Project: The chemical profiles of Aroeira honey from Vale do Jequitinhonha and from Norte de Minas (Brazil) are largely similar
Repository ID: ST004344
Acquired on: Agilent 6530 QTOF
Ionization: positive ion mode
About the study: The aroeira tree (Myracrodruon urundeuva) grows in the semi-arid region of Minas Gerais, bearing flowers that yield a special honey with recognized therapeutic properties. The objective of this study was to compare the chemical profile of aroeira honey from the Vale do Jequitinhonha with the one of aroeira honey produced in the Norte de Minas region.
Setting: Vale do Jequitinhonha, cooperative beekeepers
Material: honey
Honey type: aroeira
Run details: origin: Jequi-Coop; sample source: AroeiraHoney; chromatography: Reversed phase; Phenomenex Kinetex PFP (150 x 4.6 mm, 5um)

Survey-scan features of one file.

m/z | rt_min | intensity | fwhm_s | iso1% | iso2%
147.983 | 8.90 | 2.4e3 | 8 | - | -
297.238 | 8.90 | 1.9e3 | 9 | - | -
115.054 | 8.90 | 1.9e3 | 4 | - | -
381.148 | 8.90 | 1.8e3 | 5 | - | -
240.976 | 8.90 | 1.6e3 | 10 | - | -
131.071 | 8.91 | 1.3e3 | 2 | - | -
275.135 | 8.91 | 1.2e3 | 5 | - | -
145.122 | 8.91 | 1.1e3 | 7 | - | -
513.156 | 8.92 | 1.9e3 | 4 | - | -
245.139 | 8.92 | 1.6e3 | 3 | - | -
223.064 | 8.93 | 1.2e3 | 5 | - | -
267.119 | 8.93 | 3.0e3 | 5 | - | -
343.132 | 8.93 | 1.8e3 | 6 | - | -
401.130 | 8.93 | 1.2e3 | 3 | - | -
299.103 | 8.94 | 4.1e3 | 5 | 26 | -
241.943 | 8.94 | 2.2e3 | 6 | - | -
337.091 | 8.94 | 1.5e3 | 4 | - | -
151.075 | 8.95 | 4.1e3 | 4 | - | -
133.065 | 8.95 | 3.8e3 | 4 | - | -
327.203 | 8.95 | 3.2e3 | 4 | 21 | -
105.069 | 8.95 | 1.6e3 | 11 | - | -
123.081 | 8.95 | 1.6e3 | 5 | - | -
281.100 | 8.95 | 1.1e3 | 8 | - | -
167.068 | 8.95 | 1.1e3 | 4 | - | -
100.933 | 8.97 | 2.0e3 | 9 | - | -
103.053 | 8.97 | 1.5e3 | 6 | - | -
253.037 | 8.97 | 1.3e3 | 2 | - | -
450.243 | 8.97 | 1.3e3 | 4 | - | -
108.082 | 8.98 | 1.1e3 | 14 | - | -
128.050 | 8.98 | 4.0e3 | 5 | - | -
107.085 | 8.98 | 2.2e3 | 6 | - | -
409.153 | 8.98 | 1.3e3 | 5 | - | -
111.082 | 8.98 | 1.1e3 | 4 | - | -
351.134 | 8.99 | 2.8e3 | 5 | 27 | -
263.075 | 8.99 | 2.5e3 | 4 | - | -
104.050 | 8.99 | 2.1e3 | 6 | - | -
105.045 | 8.99 | 1.7e3 | 4 | - | -
218.117 | 9.00 | 4.1e3 | 7 | - | -
153.128 | 9.00 | 3.9e3 | 5 | - | -
303.106 | 9.00 | 2.0e3 | 3 | - | -
257.125 | 9.00 | 2.0e3 | 7 | - | -
325.074 | 9.00 | 1.5e3 | 3 | - | -
209.085 | 9.00 | 1.4e3 | 5 | - | -
135.116 | 9.01 | 4.2e3 | 5 | - | -
239.126 | 9.01 | 3.0e3 | 3 | - | -
451.212 | 9.01 | 2.8e3 | 5 | - | -
264.123 | 9.01 | 1.9e3 | 6 | - | -
195.157 | 9.01 | 1.7e3 | 4 | - | -
179.106 | 9.01 | 1.3e3 | 4 | - | -
435.233 | 9.01 | 1.3e3 | 3 | - | -
143.001 | 9.01 | 1.2e3 | 3 | - | -
480.254 | 9.01 | 1.2e3 | 6 | - | -
461.243 | 9.01 | 1.1e3 | 3 | - | -
245.135 | 9.02 | 2.4e3 | 10 | - | -
221.116 | 9.02 | 2.1e3 | 5 | 24 | -
137.964 | 9.02 | 1.1e3 | 21 | - | -
287.109 | 9.03 | 1.5e3 | 5 | - | -
261.041 | 9.03 | 1.4e3 | 8 | - | -
331.129 | 9.04 | 1.4e3 | 2 | - | -
265.023 | 9.04 | 1.2e3 | 8 | - | -
129.101 | 9.04 | 1.4e3 | 28 | - | -
133.101 | 9.04 | 1.2e3 | 6 | - | -
105.033 | 9.04 | 1.2e3 | 5 | - | -
281.136 | 9.04 | 1.2e3 | 4 | - | -
120.951 | 9.04 | 1.2e3 | 3 | - | -
363.162 | 9.05 | 3.9e3 | 4 | - | -
285.160 | 9.05 | 3.1e3 | 6 | 25 | -
155.154 | 9.05 | 1.4e3 | 7 | - | -
329.114 | 9.06 | 1.2e3 | 6 | - | -
284.107 | 9.07 | 1.9e3 | 7 | - | -
108.080 | 9.07 | 1.5e3 | 7 | - | -
263.139 | 9.07 | 1.4e3 | 6 | - | -
317.117 | 9.07 | 1.3e3 | 13 | - | -
387.154 | 9.07 | 1.3e3 | 6 | - | -
375.152 | 9.07 | 1.2e3 | 6 | - | -
349.100 | 9.07 | 1.2e3 | 16 | - | -
275.146 | 9.08 | 2.6e3 | 6 | - | -
120.954 | 9.09 | 1.2e3 | 6 | - | -
287.139 | 9.09 | 1.1e3 | 6 | - | -
195.092 | 9.09 | 3.3e3 | 4 | - | -
256.058 | 9.10 | 1.8e3 | 4 | - | -
359.131 | 9.11 | 3.4e3 | 4 | - | -
167.107 | 9.11 | 1.8e3 | 4 | - | -
188.071 | 9.11 | 1.5e3 | 7 | - | -
249.108 | 9.11 | 1.2e3 | 3 | - | -
149.097 | 9.11 | 1.1e3 | 8 | - | -
121.101 | 9.11 | 1.1e3 | 13 | - | -
267.119 | 9.12 | 3.4e3 | 5 | - | -
149.060 | 9.12 | 1.6e3 | 12 | - | -
344.135 | 9.12 | 1.5e3 | 5 | - | -
116.931 | 9.12 | 1.3e3 | 22 | - | -
351.093 | 9.12 | 1.1e3 | 4 | - | -
366.116 | 9.13 | 1.8e3 | 5 | - | -
372.161 | 9.13 | 1.4e3 | 6 | - | -
343.136 | 9.13 | 1.2e3 | 6 | - | -
357.116 | 9.14 | 2.1e3 | 7 | - | -
407.183 | 9.14 | 1.5e3 | 7 | - | -
320.185 | 9.14 | 1.1e3 | 4 | - | -
455.152 | 9.14 | 4.9e3 | 4 | 28 | -
121.029 | 9.14 | 3.2e3 | 15 | - | -
377.142 | 9.14 | 1.8e3 | 3 | - | -
223.093 | 9.15 | 3.3e3 | 5 | - | -
309.124 | 9.15 | 2.2e3 | 5 | - | -
393.298 | 9.15 | 1.9e3 | 11 | - | -
414.272 | 9.15 | 1.3e3 | 7 | - | -
104.107 | 9.15 | 1.1e3 | 4 | - | -
287.106 | 9.15 | 1.1e3 | 7 | - | -
379.148 | 9.16 | 2.6e3 | 5 | - | -
243.087 | 9.16 | 1.4e3 | 3 | - | -
449.195 | 9.17 | 2.7e3 | 5 | - | -
176.986 | 9.17 | 2.4e3 | 4 | - | -
345.143 | 9.17 | 2.1e3 | 4 | - | -
365.128 | 9.17 | 2.1e3 | 4 | - | -
553.267 | 9.17 | 2.0e3 | 4 | - | -
301.190 | 9.17 | 1.7e3 | 3 | - | -
289.087 | 9.17 | 1.6e3 | 5 | - | -
124.992 | 9.17 | 1.3e3 | 11 | - | -
537.289 | 9.17 | 1.3e3 | 3 | - | -
409.158 | 9.17 | 1.2e3 | 5 | - | -
307.079 | 9.17 | 1.2e3 | 4 | - | -
247.094 | 9.18 | 4.7e3 | 6 | 28 | 57
387.168 | 9.18 | 4.6e3 | 5 | - | -
259.122 | 9.18 | 2.5e3 | 4 | - | -
107.048 | 9.18 | 1.4e3 | 10 | - | -
105.043 | 9.18 | 1.3e3 | 4 | - | -
323.028 | 9.19 | 4.8e3 | 4 | - | -
469.186 | 9.19 | 4.5e3 | 3 | 29 | -
455.208 | 9.19 | 4.4e3 | 4 | 27 | -
172.101 | 9.19 | 4.3e3 | 4 | - | -
478.232 | 9.19 | 4.2e3 | 4 | - | -
321.094 | 9.19 | 4.0e3 | 4 | - | -
199.116 | 9.19 | 3.9e3 | 3 | - | -
509.172 | 9.19 | 3.8e3 | 3 | - | -
261.036 | 9.19 | 3.6e3 | 4 | - | -
597.295 | 9.19 | 3.1e3 | 4 | - | -
563.110 | 9.19 | 3.0e3 | 3 | 22 | 55
281.044 | 9.19 | 2.8e3 | 3 | - | -
143.001 | 9.19 | 2.8e3 | 5 | - | -
243.022 | 9.19 | 2.7e3 | 4 | - | -
431.207 | 9.19 | 2.6e3 | 2 | - | -
225.057 | 9.19 | 2.2e3 | 5 | - | -
468.187 | 9.19 | 2.0e3 | 4 | - | -
541.108 | 9.19 | 1.9e3 | 3 | - | -
465.233 | 9.19 | 1.7e3 | 3 | - | -
241.104 | 9.19 | 1.6e3 | 4 | - | -
527.229 | 9.19 | 1.5e3 | 4 | - | -
571.144 | 9.19 | 1.4e3 | 3 | - | -
123.116 | 9.19 | 1.4e3 | 12 | - | -
125.027 | 9.19 | 1.3e3 | 8 | - | -
245.021 | 9.19 | 1.2e3 | 3 | - | -
497.235 | 9.19 | 1.2e3 | 4 | - | -
130.063 | 9.19 | 1.1e3 | 4 | - | -
577.085 | 9.19 | 1.1e3 | 3 | - | -
239.113 | 9.20 | 4.2e3 | 4 | 27 | -
111.080 | 9.20 | 3.5e3 | 3 | - | -
271.065 | 9.20 | 3.5e3 | 2 | - | -
561.113 | 9.20 | 3.4e3 | 3 | - | -
208.123 | 9.20 | 3.4e3 | 4 | - | -
227.094 | 9.20 | 3.4e3 | 3 | - | -
109.101 | 9.20 | 3.4e3 | 5 | - | -
415.237 | 9.20 | 3.1e3 | 4 | - | -
541.223 | 9.20 | 3.1e3 | 4 | 38 | 36
253.052 | 9.20 | 3.1e3 | 5 | - | -
191.074 | 9.20 | 3.0e3 | 4 | - | -
511.171 | 9.20 | 2.4e3 | 3 | - | -
393.122 | 9.20 | 2.1e3 | 4 | - | -
371.184 | 9.20 | 2.1e3 | 4 | - | -
153.023 | 9.20 | 2.1e3 | 3 | - | -
245.062 | 9.20 | 2.0e3 | 2 | - | -
221.104 | 9.20 | 2.0e3 | 5 | - | -
289.077 | 9.20 | 1.9e3 | 5 | - | -
452.271 | 9.20 | 1.9e3 | 5 | - | -
291.080 | 9.20 | 1.5e3 | 4 | - | -
237.079 | 9.20 | 1.5e3 | 3 | - | -
551.249 | 9.20 | 1.4e3 | 3 | - | -
111.011 | 9.20 | 1.4e3 | 8 | - | -
227.056 | 9.20 | 1.4e3 | 5 | - | -
325.024 | 9.20 | 1.4e3 | 3 | - | -
401.249 | 9.20 | 1.3e3 | 3 | - | -
133.064 | 9.20 | 1.1e3 | 8 | - | -
108.995 | 9.20 | 1.1e3 | 4 | - | -
245.134 | 9.20 | 1.1e3 | 5 | - | -
231.083 | 9.20 | 1.1e3 | 7 | - | -
181.106 | 9.20 | 4.4e3 | 4 | - | -
255.091 | 9.20 | 4.1e3 | 5 | 19 | -
105.070 | 9.20 | 2.6e3 | 6 | - | -
119.085 | 9.20 | 1.8e3 | 7 | - | -
465.187 | 9.20 | 1.7e3 | 5 | - | -
267.064 | 9.20 | 1.7e3 | 14 | - | -
399.258 | 9.20 | 1.7e3 | 5 | - | -
223.065 | 9.20 | 1.7e3 | 5 | - | -
323.110 | 9.20 | 1.7e3 | 4 | - | -
277.096 | 9.20 | 1.6e3 | 3 | - | -
308.129 | 9.20 | 1.6e3 | 4 | - | -
290.092 | 9.20 | 1.6e3 | 4 | - | -
314.126 | 9.20 | 1.5e3 | 3 | - | -
533.263 | 9.20 | 1.2e3 | 5 | - | -
309.094 | 9.20 | 1.2e3 | 4 | - | -
439.232 | 9.20 | 1.1e3 | 5 | - | -
285.055 | 9.20 | 1.1e3 | 5 | - | -
223.097 | 9.20 | 1.1e3 | 3 | - | -
409.151 | 9.20 | 1.1e3 | 6 | - | -
151.039 | 9.21 | 1.1e3 | 5 | - | -
304.133 | 9.21 | 1.1e3 | 3 | - | -
310.127 | 9.21 | 1.1e3 | 14 | - | -
308.133 | 9.22 | 2.6e3 | 6 | - | -
383.298 | 9.22 | 2.0e3 | 6 | - | -
315.154 | 9.22 | 2.0e3 | 15 | - | -
261.128 | 9.22 | 1.5e3 | 11 | - | -
124.036 | 9.22 | 1.1e3 | 11 | - | -
211.086 | 9.23 | 2.0e3 | 5 | - | -
318.108 | 9.23 | 1.9e3 | 4 | - | -
305.161 | 9.23 | 1.5e3 | 5 | - | -
353.117 | 9.23 | 1.2e3 | 3 | - | -
257.099 | 9.24 | 2.1e3 | 4 | - | -
331.129 | 9.24 | 1.6e3 | 8 | - | -
360.105 | 9.24 | 1.2e3 | 10 | - | -
214.153 | 9.24 | 1.2e3 | 4 | - | -
126.949 | 9.24 | 1.1e3 | 9 | - | -
147.056 | 9.25 | 4.7e3 | 4 | - | -
265.024 | 9.25 | 1.1e3 | 11 | - | -
411.163 | 9.25 | 3.9e3 | 7 | 29 | -
258.150 | 9.25 | 2.9e3 | 3 | - | -
276.159 | 9.25 | 2.8e3 | 4 | - | -
359.158 | 9.25 | 2.5e3 | 9 | - | -
362.195 | 9.25 | 1.9e3 | 5 | - | -
167.106 | 9.25 | 1.8e3 | 4 | - | -
347.082 | 9.25 | 1.5e3 | 6 | - | -
148.111 | 9.25 | 1.1e3 | 5 | - | -
149.095 | 9.25 | 1.1e3 | 5 | - | -
169.077 | 9.26 | 2.1e3 | 4 | - | -
267.114 | 9.26 | 1.3e3 | 4 | - | -
228.102 | 9.27 | 3.7e3 | 6 | - | -
287.102 | 9.27 | 2.6e3 | 5 | - | -
123.099 | 9.27 | 2.1e3 | 35 | - | -
133.927 | 9.27 | 1.8e3 | 5 | - | -
244.941 | 9.27 | 1.7e3 | 7 | - | -
174.054 | 9.27 | 1.2e3 | 7 | - | -
144.067 | 9.28 | 4.2e3 | 3 | - | -
271.085 | 9.28 | 3.7e3 | 5 | - | -
319.171 | 9.28 | 2.5e3 | 4 | - | -
245.081 | 9.28 | 1.5e3 | 7 | - | -
441.801 | 9.28 | 1.4e3 | 20 | - | -
193.140 | 9.28 | 1.2e3 | 4 | - | -
331.131 | 9.28 | 1.2e3 | 2 | - | -
139.073 | 9.28 | 1.2e3 | 7 | - | -
138.965 | 9.28 | 1.1e3 | 7 | - | -
391.284 | 9.29 | 1.7e3 | 65 | - | -
257.131 | 9.29 | 1.1e3 | 3 | - | -
215.082 | 9.30 | 5.1e3 | 5 | 18 | -
169.075 | 9.30 | 3.3e3 | 5 | - | -
289.162 | 9.30 | 3.1e3 | 6 | - | -
381.143 | 9.30 | 2.9e3 | 19 | - | -
336.107 | 9.30 | 2.1e3 | 7 | - | -
349.142 | 9.30 | 1.2e3 | 4 | - | -
357.146 | 9.31 | 1.2e3 | 7 | - | -
337.092 | 9.31 | 2.2e3 | 5 | - | -
264.122 | 9.31 | 1.7e3 | 4 | - | -
149.057 | 9.31 | 1.5e3 | 7 | - | -
441.298 | 9.31 | 1.1e3 | 23 | - | -
121.064 | 9.32 | 3.9e3 | 9 | - | -
144.172 | 9.32 | 1.2e3 | 5 | - | -
218.080 | 9.32 | 1.1e3 | 4 | - | -
289.122 | 9.33 | 1.7e3 | 7 | - | -
171.091 | 9.33 | 1.6e3 | 2 | - | -
309.126 | 9.33 | 1.4e3 | 3 | - | -
331.127 | 9.33 | 1.3e3 | 3 | - | -
360.163 | 9.33 | 1.2e3 | 5 | - | -
105.044 | 9.34 | 1.7e3 | 6 | - | -
257.129 | 9.34 | 1.4e3 | 4 | - | -
317.113 | 9.34 | 1.3e3 | 7 | - | -
324.111 | 9.34 | 1.2e3 | 3 | - | -
249.024 | 9.35 | 3.1e3 | 5 | - | -
389.178 | 9.35 | 3.0e3 | 5 | - | -
217.097 | 9.35 | 2.3e3 | 5 | - | -
329.171 | 9.35 | 2.1e3 | 46 | - | -
188.071 | 9.35 | 1.6e3 | 4 | - | -
346.089 | 9.35 | 1.4e3 | 3 | - | -
239.085 | 9.35 | 1.2e3 | 6 | - | -
387.156 | 9.35 | 1.1e3 | 5 | - | -
286.201 | 9.36 | 3.2e3 | 3 | - | -
547.199 | 9.36 | 2.8e3 | 5 | - | -
147.983 | 9.36 | 2.7e3 | 4 | - | -
275.996 | 9.36 | 2.5e3 | 5 | - | -
439.156 | 9.36 | 2.0e3 | 5 | - | -
316.974 | 9.36 | 2.0e3 | 5 | - | -
367.074 | 9.36 | 1.4e3 | 5 | - | -
143.073 | 9.36 | 1.3e3 | 3 | - | -
483.149 | 9.36 | 1.2e3 | 4 | - | -
313.123 | 9.36 | 1.1e3 | 9 | - | -
283.158 | 9.36 | 1.1e3 | 7 | - | -
421.021 | 9.36 | 3.7e3 | 4 | 32 | -
153.028 | 9.36 | 3.3e3 | 4 | - | -
427.038 | 9.36 | 3.3e3 | 3 | - | -
204.010 | 9.36 | 2.7e3 | 5 | - | -
175.007 | 9.36 | 2.2e3 | 4 | - | -
623.045 | 9.36 | 2.1e3 | 3 | - | -
383.061 | 9.36 | 1.9e3 | 3 | - | -
430.151 | 9.36 | 1.8e3 | 6 | - | -
315.157 | 9.36 | 1.8e3 | 6 | - | -
513.159 | 9.36 | 1.6e3 | 13 | 43 | -
414.270 | 9.36 | 1.5e3 | 14 | - | -
317.114 | 9.36 | 1.5e3 | 10 | - | -
263.125 | 9.36 | 1.5e3 | 4 | - | -
264.121 | 9.36 | 1.5e3 | 4 | - | -
109.030 | 9.36 | 1.4e3 | 7 | - | -
327.055 | 9.36 | 1.4e3 | 3 | - | -
123.044 | 9.36 | 1.3e3 | 8 | - | -
237.114 | 9.36 | 1.3e3 | 4 | - | -
279.018 | 9.36 | 1.3e3 | 5 | - | -
250.026 | 9.36 | 1.2e3 | 4 | - | -
299.103 | 9.36 | 1.1e3 | 7 | - | -
405.041 | 9.36 | 1.1e3 | 3 | - | -
385.051 | 9.37 | 4.2e3 | 3 | - | -
351.133 | 9.37 | 3.1e3 | 3 | - | -
371.168 | 9.37 | 3.0e3 | 7 | 35 | -
395.074 | 9.37 | 2.6e3 | 3 | - | -
629.062 | 9.37 | 2.1e3 | 4 | - | -
172.061 | 9.37 | 1.6e3 | 5 | - | -
365.103 | 9.37 | 1.6e3 | 12 | - | -
300.997 | 9.37 | 1.5e3 | 5 | - | -
260.022 | 9.37 | 1.4e3 | 4 | - | -
177.994 | 9.37 | 1.4e3 | 5 | - | -
348.131 | 9.37 | 1.4e3 | 6 | - | -
150.090 | 9.37 | 1.2e3 | 10 | - | -
943.996 | 9.37 | 1.2e3 | 6 | - | -
151.075 | 9.37 | 1.1e3 | 18 | - | -
160.074 | 9.37 | 1.1e3 | 7 | - | -
166.959 | 9.37 | 1.1e3 | 10 | - | -
251.015 | 9.38 | 3.6e3 | 6 | - | -
403.152 | 9.38 | 1.8e3 | 5 | - | -
358.154 | 9.38 | 1.5e3 | 6 | - | -
160.077 | 9.38 | 1.5e3 | 5 | - | -
399.126 | 9.38 | 1.4e3 | 21 | - | -
108.055 | 9.38 | 1.1e3 | 6 | - | -
257.095 | 9.38 | 1.1e3 | 6 | - | -
373.184 | 9.39 | 4.3e3 | 5 | - | -
301.187 | 9.39 | 2.1e3 | 4 | - | -
297.239 | 9.39 | 1.9e3 | 39 | - | -
111.044 | 9.39 | 1.7e3 | 8 | - | -
375.159 | 9.39 | 1.6e3 | 7 | - | -
349.097 | 9.39 | 1.5e3 | 26 | - | -
114.091 | 9.39 | 1.4e3 | 30 | - | -
110.068 | 9.39 | 1.2e3 | 11 | - | -
261.122 | 9.39 | 1.2e3 | 4 | - | -
343.135 | 9.40 | 2.4e3 | 6 | - | -
141.037 | 9.40 | 1.3e3 | 12 | - | -
223.096 | 9.40 | 1.2e3 | 10 | - | -
305.150 | 9.40 | 1.1e3 | 2 | - | -
463.171 | 9.41 | 3.6e3 | 15 | 34 | -
345.148 | 9.41 | 2.8e3 | 16 | - | -
334.107 | 9.41 | 2.5e3 | 25 | - | -
388.252 | 9.41 | 1.6e3 | 4 | - | -
445.157 | 9.41 | 1.6e3 | 7 | - | -
216.125 | 9.41 | 1.3e3 | 12 | - | -
279.159 | 9.41 | 1.3e3 | 20 | - | -
174.057 | 9.41 | 1.2e3 | 14 | - | -
381.141 | 9.41 | 3.1e3 | 10 | - | -
371.227 | 9.41 | 2.8e3 | 5 | - | -
244.942 | 9.42 | 1.6e3 | 11 | - | -
261.128 | 9.42 | 1.4e3 | 8 | - | -
149.054 | 9.43 | 1.7e3 | 5 | - | -
118.065 | 9.43 | 1.3e3 | 7 | - | -
139.075 | 9.44 | 1.5e3 | 12 | - | -
161.050 | 9.45 | 1.9e3 | 3 | - | -
270.084 | 9.45 | 1.5e3 | 3 | - | -
186.148 | 9.45 | 1.3e3 | 16 | - | -
265.103 | 9.45 | 1.2e3 | 10 | - | -
176.070 | 9.46 | 4.4e3 | 5 | - | -
183.092 | 9.46 | 1.8e3 | 6 | - | -
476.183 | 9.46 | 1.3e3 | 4 | - | -
136.112 | 9.46 | 1.2e3 | 9 | - | -
311.167 | 9.46 | 1.1e3 | 4 | - | -
347.120 | 9.47 | 2.5e3 | 5 | - | -
283.166 | 9.47 | 1.7e3 | 4 | - | -
104.107 | 9.47 | 1.1e3 | 8 | - | -
215.125 | 9.48 | 4.7e3 | 21 | - | -
120.081 | 9.48 | 2.8e3 | 4 | - | -
123.080 | 9.48 | 1.6e3 | 5 | - | -
315.155 | 9.48 | 1.5e3 | 22 | - | -
245.133 | 9.48 | 1.1e3 | 9 | - | -
407.184 | 9.49 | 2.5e3 | 5 | - | -
257.132 | 9.49 | 1.5e3 | 5 | - | -
149.098 | 9.49 | 1.4e3 | 3 | - | -
158.059 | 9.50 | 2.5e3 | 8 | - | -
411.155 | 9.50 | 2.5e3 | 4 | - | -
425.158 | 9.50 | 1.9e3 | 4 | - | -
267.119 | 9.50 | 1.9e3 | 5 | - | -
127.038 | 9.50 | 1.6e3 | 20 | - | -
207.137 | 9.50 | 1.6e3 | 3 | - | -
412.159 | 9.50 | 1.1e3 | 4 | - | -
223.096 | 9.50 | 1.1e3 | 5 | - | -
334.113 | 9.51 | 2.9e3 | 13 | - | -
349.182 | 9.51 | 1.3e3 | 3 | - | -
311.114 | 9.52 | 3.3e3 | 11 | 22 | -
367.077 | 9.52 | 2.2e3 | 8 | - | -
122.067 | 9.52 | 1.7e3 | 11 | - | -
167.068 | 9.52 | 1.1e3 | 6 | - | -
188.070 | 9.52 | 3.9e3 | 5 | 14 | -
218.082 | 9.52 | 1.3e3 | 3 | - | -
